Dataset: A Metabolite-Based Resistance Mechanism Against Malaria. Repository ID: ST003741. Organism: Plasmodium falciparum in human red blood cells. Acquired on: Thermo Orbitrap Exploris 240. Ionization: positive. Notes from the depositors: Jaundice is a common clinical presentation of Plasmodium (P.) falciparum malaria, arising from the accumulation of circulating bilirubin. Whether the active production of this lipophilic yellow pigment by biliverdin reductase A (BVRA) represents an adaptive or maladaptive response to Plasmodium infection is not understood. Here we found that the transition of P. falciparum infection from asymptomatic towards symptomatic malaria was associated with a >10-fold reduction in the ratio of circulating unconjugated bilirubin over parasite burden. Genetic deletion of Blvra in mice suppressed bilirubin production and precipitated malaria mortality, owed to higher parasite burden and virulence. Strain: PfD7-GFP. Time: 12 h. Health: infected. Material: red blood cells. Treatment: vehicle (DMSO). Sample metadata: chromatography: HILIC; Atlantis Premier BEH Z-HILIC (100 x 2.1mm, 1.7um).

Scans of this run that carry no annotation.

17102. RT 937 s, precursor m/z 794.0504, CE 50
strong (>30%): 110.072 84.080 773.043 598.687 159.091 349.937 674.865

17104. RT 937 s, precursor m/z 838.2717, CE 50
strong (>30%): 110.071 129.102 120.081
medium (5-30%): 617.279

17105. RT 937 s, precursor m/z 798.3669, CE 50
strong (>30%): 772.422

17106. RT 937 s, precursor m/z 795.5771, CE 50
strong (>30%): 110.071 84.081 86.096 129.102 120.081 781.328 529.950 386.093
medium (5-30%): 104.999 648.178

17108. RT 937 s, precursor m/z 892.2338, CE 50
strong (>30%): 654.358 767.441

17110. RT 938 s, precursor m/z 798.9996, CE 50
strong (>30%): 654.361 772.934 467.189 767.457 772.417 553.308

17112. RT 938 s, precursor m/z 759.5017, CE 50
strong (>30%): 756.928

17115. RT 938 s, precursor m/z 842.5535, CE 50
strong (>30%): 654.368 767.451 643.818 821.479 524.242 452.164

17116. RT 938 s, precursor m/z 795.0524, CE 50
strong (>30%): 84.081 110.071 167.070 266.880

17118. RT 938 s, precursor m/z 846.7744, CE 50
strong (>30%): 654.362 832.845

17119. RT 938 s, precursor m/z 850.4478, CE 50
strong (>30%): 430.577 682.653 615.666

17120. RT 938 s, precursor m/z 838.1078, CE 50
strong (>30%): 110.071 120.081 129.102 301.726 212.831

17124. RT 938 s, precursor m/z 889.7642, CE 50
strong (>30%): 767.439 467.189 823.549 594.586 755.308

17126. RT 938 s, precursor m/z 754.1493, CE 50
strong (>30%): 228.417 103.951 148.840 91.489

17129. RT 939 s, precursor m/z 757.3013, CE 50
strong (>30%): 654.360 656.374 467.191 553.311 400.161 655.363 693.397 749.439 736.393 667.367

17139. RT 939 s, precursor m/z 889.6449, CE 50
strong (>30%): 747.106 410.237

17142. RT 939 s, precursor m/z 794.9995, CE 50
strong (>30%): 110.071 84.081 327.821 160.061 352.268

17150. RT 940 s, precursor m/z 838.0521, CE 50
strong (>30%): 516.678

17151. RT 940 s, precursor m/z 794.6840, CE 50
strong (>30%): 110.071 460.279 417.685 383.953

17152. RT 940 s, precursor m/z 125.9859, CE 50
strong (>30%): 108.044 43.959 84.959 120.158 45.997 50.963 40.061 111.102

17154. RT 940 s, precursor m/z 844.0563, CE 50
strong (>30%): 654.359 767.444 553.311 745.392 768.435 529.254

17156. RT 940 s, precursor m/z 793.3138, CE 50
strong (>30%): 463.126 228.428 281.483 441.362 112.507 220.538 161.165

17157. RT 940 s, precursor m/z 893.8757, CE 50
strong (>30%): 767.437 654.348 777.438 768.446 457.805 500.446

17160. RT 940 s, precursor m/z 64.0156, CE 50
strong (>30%): 44.009 49.025 43.579 55.191

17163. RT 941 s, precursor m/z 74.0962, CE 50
strong (>30%): 74.096
medium (5-30%): 46.065

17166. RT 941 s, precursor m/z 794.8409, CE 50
strong (>30%): 110.071 84.081 129.103 165.812 94.949 277.113

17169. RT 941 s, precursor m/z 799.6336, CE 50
strong (>30%): 654.362 749.437 637.337 720.899 553.308 401.491 612.361

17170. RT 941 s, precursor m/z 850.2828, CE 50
strong (>30%): 767.449 513.977 769.430 730.903

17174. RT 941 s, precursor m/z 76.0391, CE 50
strong (>30%): 76.039 46.280

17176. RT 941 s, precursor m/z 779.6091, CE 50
strong (>30%): 508.216

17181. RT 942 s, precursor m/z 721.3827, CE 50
strong (>30%): 654.370 702.384

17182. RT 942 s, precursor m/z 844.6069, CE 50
strong (>30%): 767.446 659.372 642.359

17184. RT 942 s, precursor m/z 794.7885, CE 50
strong (>30%): 110.072 146.879 381.797 84.080 317.668 207.802

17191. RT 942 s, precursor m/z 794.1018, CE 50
strong (>30%): 110.071 84.081 120.081 86.097 188.075 129.102

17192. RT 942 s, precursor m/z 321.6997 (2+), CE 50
strong (>30%): 70.065 127.050 129.102 84.081 228.410 121.923 377.827 139.443 276.165 187.666

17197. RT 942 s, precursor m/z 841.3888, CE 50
strong (>30%): 767.440 654.356 553.310 768.441 467.189 772.424 655.360 637.321 656.370
medium (5-30%): 749.443

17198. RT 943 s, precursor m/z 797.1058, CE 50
strong (>30%): 654.356 767.439 553.311 655.352 467.187 538.227 768.450 637.330 656.367 621.351

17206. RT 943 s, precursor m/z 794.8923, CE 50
strong (>30%): 110.071 92.080 449.350 145.186 127.898 175.150

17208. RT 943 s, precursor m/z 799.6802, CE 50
strong (>30%): 654.363 767.448 553.306

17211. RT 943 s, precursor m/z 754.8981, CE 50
strong (>30%): 460.083 332.116 409.380 226.948

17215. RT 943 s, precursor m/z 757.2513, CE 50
strong (>30%): 654.358 553.314 524.249 467.185 521.262

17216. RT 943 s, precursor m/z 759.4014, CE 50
strong (>30%): 654.356 498.750

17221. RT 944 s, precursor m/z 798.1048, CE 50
strong (>30%): 596.885

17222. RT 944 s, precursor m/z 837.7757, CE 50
strong (>30%): 110.071
medium (5-30%): 129.102 206.171

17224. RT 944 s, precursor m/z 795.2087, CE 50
strong (>30%): 228.427 649.830 415.628 97.173 126.753

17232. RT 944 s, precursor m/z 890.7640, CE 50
strong (>30%): 767.442 654.360 553.310 768.447 866.505 772.425 637.336 467.189 820.487 524.250

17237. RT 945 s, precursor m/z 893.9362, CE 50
strong (>30%): 654.362 767.453 892.180 665.356 890.007 554.305 769.460 571.293

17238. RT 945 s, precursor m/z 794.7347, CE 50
strong (>30%): 110.071 120.080 404.076 129.102 320.685 505.895 313.868

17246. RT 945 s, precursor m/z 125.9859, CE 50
strong (>30%): 108.044 84.960 94.675 61.458

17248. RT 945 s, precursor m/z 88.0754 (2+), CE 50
strong (>30%): 88.076 70.065
medium (5-30%): 43.018 166.426 86.495 70.733 85.823

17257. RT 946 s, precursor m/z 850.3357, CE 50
strong (>30%): 749.443 572.691

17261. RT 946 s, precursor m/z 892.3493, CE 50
strong (>30%): 767.421 747.377 654.363

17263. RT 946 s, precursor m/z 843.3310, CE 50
strong (>30%): 654.355 767.447 831.163 553.314 749.457 524.245 637.340 802.211 607.348 696.372

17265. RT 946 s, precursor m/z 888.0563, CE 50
strong (>30%): 110.071
medium (5-30%): 120.080 195.032

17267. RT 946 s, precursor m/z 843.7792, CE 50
strong (>30%): 767.445 654.358 655.366 768.443 445.210 791.641 749.442 582.271 553.307 794.420

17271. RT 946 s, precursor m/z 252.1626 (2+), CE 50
strong (>30%): 84.081 117.102
medium (5-30%): 100.076 169.098 129.102 84.045 228.172 228.422 56.049 375.225

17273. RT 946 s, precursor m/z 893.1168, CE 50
strong (>30%): 767.440 654.356 772.428 866.502 412.216 889.826 655.365 822.440 429.253

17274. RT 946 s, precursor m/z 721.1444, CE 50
strong (>30%): 581.659 564.520

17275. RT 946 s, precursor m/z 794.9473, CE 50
strong (>30%): 110.071 228.426 163.472 84.733

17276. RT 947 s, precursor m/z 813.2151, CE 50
strong (>30%): 3594.065 3783.008 1812.788 1488.475 2192.877
